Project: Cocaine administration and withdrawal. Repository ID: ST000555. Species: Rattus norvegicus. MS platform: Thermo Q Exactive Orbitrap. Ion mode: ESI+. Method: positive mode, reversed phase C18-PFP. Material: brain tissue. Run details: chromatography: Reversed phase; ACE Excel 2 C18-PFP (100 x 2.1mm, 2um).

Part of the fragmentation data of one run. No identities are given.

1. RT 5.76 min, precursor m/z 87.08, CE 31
very strong, above 50% of base peak: 69.10	55.06. medium, 4-15%: 57.13. weak, below 4%: 87.19	59.08.

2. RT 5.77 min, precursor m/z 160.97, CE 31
very strong, above 50% of base peak: 129.09. medium, 4-15%: 143.07	128.24	117.15. weak, below 4%: 144.13	142.05	133.09	118.16	115.15	101.19.

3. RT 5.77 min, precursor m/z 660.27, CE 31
very strong, above 50% of base peak: 643.45	642.58	641.41	628.54	627.43	624.57	615.39	479.32. strong, 15-50%: 644.43	632.73	630.79	629.53	617.60	614.41	613.48	612.66	610.12	601.18	599.32	597.62	594.65	589.42	585.81	583.72	573.40	571.45	558.27	551.67	547.57	529.54	519.06	449.44	421.31	417.20	375.44	321.35.

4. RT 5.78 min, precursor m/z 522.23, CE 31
very strong, above 50% of base peak: 505.00. strong, 15-50%: 504.37	503.35	489.33	289.01. medium, 4-15%: 491.45	490.28	462.30	460.89	432.89	361.00	360.29	288.30	284.90	216.42. weak, below 4%: 495.19	486.95	478.36	477.47	475.37	471.22	449.41	447.12	434.32	431.72	430.82	422.60	421.60	419.39	376.52	298.56	281.19	219.07	217.03	213.24	177.09.

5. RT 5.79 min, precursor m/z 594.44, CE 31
very strong, above 50% of base peak: 561.37. strong, 15-50%: 576.97	575.47	535.28. medium, 4-15%: 576.24	563.44	562.50	543.54	501.45	413.38	360.89	339.40	311.32	309.30	288.89. weak, below 4%: 584.53	559.15	552.75	552.02	547.23	533.98	532.99	529.88	529.28	519.50	505.15	461.27	447.25	432.92	338.63	337.29	327.21	310.38	283.14	265.26	237.23.

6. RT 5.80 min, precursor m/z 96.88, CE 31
very strong, above 50% of base peak: 69.12	55.26. strong, 15-50%: 79.22. medium, 4-15%: 70.22.

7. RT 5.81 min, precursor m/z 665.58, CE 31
very strong, above 50% of base peak: 647.55	646.65	632.38	629.55	608.46	485.25	408.34	369.33	327.31. strong, 15-50%: 648.21	633.48	618.44	615.27	603.75	596.45	552.54	478.56	407.35	383.38	370.44	339.39	296.97	296.21	257.19	255.24. medium, 4-15%: 639.80	604.97	600.26	532.46	519.47	505.35	421.02	400.08	385.22	384.52	341.61.

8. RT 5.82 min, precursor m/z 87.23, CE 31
very strong, above 50% of base peak: 69.08	55.08. medium, 4-15%: 57.17. weak, below 4%: 87.18	56.40.

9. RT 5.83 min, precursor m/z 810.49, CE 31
very strong, above 50% of base peak: 792.99	749.35	432.81	360.68	288.97. strong, 15-50%: 751.39	750.37	648.46	577.09	505.01. medium, 4-15%: 791.84	790.77	779.14	777.49	776.44	752.31	723.38	720.95	720.10	649.19	627.56	576.41	575.55	552.35	551.50	503.99	431.83	359.50	288.15. weak, below 4%: 765.04	753.91	741.65	736.45	563.26	527.05	503.11.

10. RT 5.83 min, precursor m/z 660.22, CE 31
very strong, above 50% of base peak: 643.50	641.48	627.56. strong, 15-50%: 642.38	629.51	628.51	625.91	624.94	618.88	599.40	589.60	575.48	561.27	547.35	519.54	421.34	381.36	339.18. medium, 4-15%: 650.81	645.72	622.09	617.17	615.63	613.89	598.01	587.50	585.19	570.54	533.54	480.27	479.23	377.38	353.12	291.08	287.23	213.25.

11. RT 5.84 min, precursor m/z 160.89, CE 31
very strong, above 50% of base peak: 129.00. medium, 4-15%: 143.11	128.02	117.08. weak, below 4%: 144.06	142.01	133.19	118.13	115.16	114.09	101.11.

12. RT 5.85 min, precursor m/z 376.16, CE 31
very strong, above 50% of base peak: 359.06. weak, below 4%: 360.98	357.26	345.26	344.22	343.25	337.31	265.31	209.16	135.10.

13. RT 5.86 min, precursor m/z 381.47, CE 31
very strong, above 50% of base peak: 363.31	349.29	339.27. strong, 15-50%: 372.71	351.48	350.16	321.33	309.44	269.20	255.53	190.28. medium, 4-15%: 364.31	350.86	345.54	343.10	340.52	337.26	335.21	316.99	313.06	310.67	308.09	299.26	295.41	291.16	277.98	251.30	250.36	249.17	231.10	205.27	197.30	167.03	153.17	135.17	133.03.

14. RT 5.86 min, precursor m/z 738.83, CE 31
very strong, above 50% of base peak: 720.45	719.55	705.30	677.04	674.37	597.54. strong, 15-50%: 724.02	721.79	721.19	717.48	707.60	706.39	695.44	694.62	693.61	691.59	679.23	665.44	661.84	651.59	649.21	594.45	473.35	457.29	455.28	453.23	352.99	335.62	288.97	284.51	264.32	236.14. medium, 4-15%: 626.51	579.79	472.70	369.23.

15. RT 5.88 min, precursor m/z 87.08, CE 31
very strong, above 50% of base peak: 69.08	55.09. medium, 4-15%: 57.12. weak, below 4%: 59.14.

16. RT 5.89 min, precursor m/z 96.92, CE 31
very strong, above 50% of base peak: 97.07	55.15. strong, 15-50%: 79.24	68.81.

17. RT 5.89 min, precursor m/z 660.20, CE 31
very strong, above 50% of base peak: 642.60	627.25. strong, 15-50%: 660.56	644.35	643.45	641.74	641.04	630.57	628.93	627.95	616.62	614.48	602.11	599.47	598.65	596.06	515.28	511.21	503.17	497.17	485.33	461.62	339.34	319.24. medium, 4-15%: 648.27	632.21	617.41	615.26	601.29	587.41	585.42	584.72	538.37	490.17	416.44	361.20.

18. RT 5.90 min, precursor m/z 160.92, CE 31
very strong, above 50% of base peak: 129.02. medium, 4-15%: 143.06. weak, below 4%: 144.05	142.08	133.16	128.03	117.05.

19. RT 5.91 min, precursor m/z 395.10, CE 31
very strong, above 50% of base peak: 153.05. strong, 15-50%: 264.80. weak, below 4%: 263.99.

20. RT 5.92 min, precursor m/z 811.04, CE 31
very strong, above 50% of base peak: 417.28.

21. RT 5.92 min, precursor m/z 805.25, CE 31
very strong, above 50% of base peak: 789.33	785.51	774.43	768.39	754.09	748.63	744.78	743.52	607.96	607.07	500.91. strong, 15-50%: 799.30	787.95	787.22	786.41	784.86	772.75	756.02	738.63	731.39	729.88	690.68	689.32	683.50	656.48	633.89	543.70	538.13	531.24	523.30	520.51	519.20	424.06	350.57	349.42	340.31.

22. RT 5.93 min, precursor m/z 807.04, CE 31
very strong, above 50% of base peak: 805.51	790.50	705.49	681.25	608.62	467.31. strong, 15-50%: 796.15	789.71	788.59	786.85	782.27	773.08	767.80	759.85	758.70	751.16	736.57	728.80	724.97	723.55	690.55	677.58	661.38	648.32	610.83	610.05	572.47	564.96	563.92	530.59	508.95	481.09	428.81	413.14	394.96	303.42.

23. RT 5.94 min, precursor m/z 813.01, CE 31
very strong, above 50% of base peak: 417.30. medium, 4-15%: 418.29.

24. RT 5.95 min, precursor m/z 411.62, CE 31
very strong, above 50% of base peak: 382.73	381.08. strong, 15-50%: 397.87	394.28	379.04	369.02	367.23	340.03	299.10	294.30	259.12	252.93	247.26	240.99	213.75. medium, 4-15%: 395.04	355.36	341.20	323.11	318.28	298.14	283.49	238.89	208.06	152.93.

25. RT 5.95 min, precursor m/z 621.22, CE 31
very strong, above 50% of base peak: 423.32. strong, 15-50%: 579.30	577.21	424.33	422.49	367.30	311.18. medium, 4-15%: 580.28	578.30	467.16	465.12	368.19	366.30	255.16. weak, below 4%: 576.25	508.94	466.19	464.16	447.07	438.66	431.81	425.46	396.90	376.29	375.57	368.79	353.09	335.18	319.78	312.79	312.15	310.34	309.27	295.22	254.20	181.24.

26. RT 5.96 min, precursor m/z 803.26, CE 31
very strong, above 50% of base peak: 801.64	787.38	785.64	772.47	743.57	742.13	605.68. strong, 15-50%: 786.39	784.82	783.72	769.43	767.23	759.30	753.84	741.04	738.95	722.93	715.22	699.65	687.06	675.25	661.99	634.43	611.57	606.46	601.47	591.51	589.97	530.33	505.39	495.47	493.64	457.40	409.50	392.39	299.54.

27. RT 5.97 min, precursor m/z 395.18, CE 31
very strong, above 50% of base peak: 153.06. strong, 15-50%: 264.80. weak, below 4%: 264.00.

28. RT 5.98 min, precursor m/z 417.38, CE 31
very strong, above 50% of base peak: 305.19. strong, 15-50%: 407.73	306.17. medium, 4-15%: 399.44	374.52	368.24	350.32	286.19	175.14	152.20. weak, below 4%: 409.67	400.88	393.95	389.86	387.15	382.22	377.22	361.67	328.95	318.18	316.19	282.95	193.20	174.21.

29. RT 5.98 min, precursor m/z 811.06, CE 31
very strong, above 50% of base peak: 417.34. medium, 4-15%: 416.50.

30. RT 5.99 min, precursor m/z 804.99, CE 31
very strong, above 50% of base peak: 787.69	772.17	522.56. strong, 15-50%: 788.56	786.95	786.07	785.31	773.93	773.14	771.05	758.00	755.12	746.09	724.96	722.93	703.84	694.47	691.81	678.53	676.86	673.34	661.24	647.17	646.50	645.45	607.35	606.13	583.68	568.62	547.37	543.70	540.46	508.75	505.50	492.70	465.28.

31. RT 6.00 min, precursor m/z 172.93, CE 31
very strong, above 50% of base peak: 141.01. weak, below 4%: 158.84.

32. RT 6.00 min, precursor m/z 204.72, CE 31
very strong, above 50% of base peak: 161.01. strong, 15-50%: 187.08	179.05. medium, 4-15%: 185.97	177.02	172.94	171.97	170.11	162.06	160.11	157.92. weak, below 4%: 204.93	196.90	190.91	189.83	187.90	183.41	179.95	176.13	175.06	174.05	169.49	163.04	159.04	156.97	155.11	154.02	149.16	145.13	143.81	139.22	135.19	126.22	111.16	109.18	100.06.

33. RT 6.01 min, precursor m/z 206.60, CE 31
very strong, above 50% of base peak: 176.98	174.96	173.91	163.05. strong, 15-50%: 192.03	191.02	189.23	188.36	179.07	162.00	161.00	151.13. medium, 4-15%: 195.09	192.88	179.94	178.12	165.08	160.01	150.26	149.14	147.08	146.26	145.10	135.06	133.10	123.25	109.22	99.98. weak, below 4%: 190.14	187.38	148.10	137.23	136.11	134.25	127.27	73.07.

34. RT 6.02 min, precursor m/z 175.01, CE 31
very strong, above 50% of base peak: 143.04. weak, below 4%: 160.83.

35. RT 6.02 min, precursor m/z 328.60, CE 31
very strong, above 50% of base peak: 296.78. strong, 15-50%: 296.05. medium, 4-15%: 314.70. weak, below 4%: 313.87	294.83.

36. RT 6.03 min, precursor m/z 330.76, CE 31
very strong, above 50% of base peak: 298.80. strong, 15-50%: 298.05. medium, 4-15%: 316.62. weak, below 4%: 315.56	296.77.

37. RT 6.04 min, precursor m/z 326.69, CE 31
very strong, above 50% of base peak: 294.76. medium, 4-15%: 312.58. weak, below 4%: 311.87	281.10.

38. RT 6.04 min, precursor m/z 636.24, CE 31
very strong, above 50% of base peak: 617.82	617.04	606.65	604.46	603.43	602.67	588.94	480.70	479.00. strong, 15-50%: 634.67	620.79	619.82	618.80	608.90	605.58	593.35	592.34	590.91	590.03	576.95	574.59	561.28	512.88	506.93	504.83	494.69	492.83	491.00	488.86	482.68	481.69	477.75	477.09	455.30	382.42	309.19.

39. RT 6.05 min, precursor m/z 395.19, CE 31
very strong, above 50% of base peak: 153.00. strong, 15-50%: 264.78. medium, 4-15%: 264.04. weak, below 4%: 364.82.

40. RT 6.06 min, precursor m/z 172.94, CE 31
very strong, above 50% of base peak: 141.09. weak, below 4%: 158.88.
